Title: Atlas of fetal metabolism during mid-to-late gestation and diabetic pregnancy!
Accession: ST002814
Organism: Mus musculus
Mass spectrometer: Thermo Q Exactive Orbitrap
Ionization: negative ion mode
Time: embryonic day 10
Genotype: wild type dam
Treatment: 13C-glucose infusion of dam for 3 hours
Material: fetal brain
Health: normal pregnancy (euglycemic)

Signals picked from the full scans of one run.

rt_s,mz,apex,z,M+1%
1479,216.9641,9.7e3,-,-
1483,183.0297,1.0e5,-,-
1483,185.0284,3.3e4,-,-
1483,182.9270,2.4e4,-,-
1487,94.9553,1.6e4,-,-
1490,257.2390,9.9e3,-,-
1497,182.9369,1.2e5,-,-
1497,182.9874,9.4e4,-,-
1497,302.9274,2.6e4,-,-
1501,184.9515,2.8e4,-,-
1501,182.9817,2.1e4,-,-
1504,184.9868,4.1e4,-,-
1504,184.9367,3.7e4,-,-
1504,166.0759,2.6e4,-,-
1504,94.9704,1.3e4,-,-
1504,439.8747,1.2e4,-,-
1504,275.0918,1.1e4,-,-
1508,424.9120,9.8e3,-,-
1511,182.9787,2.8e4,-,-
1511,94.9688,2.2e4,-,-
1511,182.9434,2.0e4,-,-
1511,95.0043,1.9e4,-,-
1511,167.0525,1.5e4,-,-
1511,109.0030,1.3e4,-,-
1511,241.0714,9.8e3,-,-
1522,182.8983,9.7e4,-,-
1522,182.9546,8.8e4,-,-
1526,166.0459,1.7e4,-,-
1529,182.9347,1.1e5,-,-
1529,182.9920,8.0e4,-,-
1529,184.9896,2.7e4,-,-
1529,169.0859,1.3e4,-,-
1533,167.0525,1.6e4,-,-
1533,94.9823,1.1e4,-,-
1540,182.8987,1.0e5,-,-
1540,183.0300,8.9e4,-,-
1544,166.0601,1.7e4,-,-
1551,183.0023,1.1e4,-,-
1555,184.9685,1.9e4,-,-
1555,145.0857,1.0e4,-,-
1562,94.9916,3.1e4,-,-
1562,94.9699,1.3e4,-,-
1565,79.9556,2.6e4,-,-
1569,182.9353,1.1e5,-,-
1569,184.9320,3.5e4,-,-
1572,182.9802,2.5e4,-,-
1572,166.0462,1.8e4,-,-
1576,165.9980,1.7e4,-,-
1580,166.0765,2.7e4,-,-
1580,169.0856,1.1e4,-,-
1580,169.1220,1.1e4,-,-
1583,184.9369,2.7e4,-,-
1594,166.0285,2.3e4,-,-
1597,182.8963,1.0e5,-,-
1601,183.0314,4.3e4,-,-
1601,166.0779,2.6e4,-,-
1601,169.0857,1.2e4,-,-
1604,94.9916,2.5e4,-,-
1608,182.9901,1.2e5,-,-
1608,184.9878,3.8e4,-,-
1611,166.0308,2.7e4,-,-
1618,166.1093,2.8e4,-,-
1622,183.0271,9.2e4,-,-
1626,166.0649,1.6e4,-,-
1629,116.9271,2.8e4,-,-
1633,167.0526,1.9e4,-,-
1636,148.9512,2.2e4,-,-
1636,165.9980,2.0e4,-,-
1640,182.9554,9.0e4,-,-
1640,182.9785,1.6e4,-,-
1658,182.8993,8.5e4,-,-
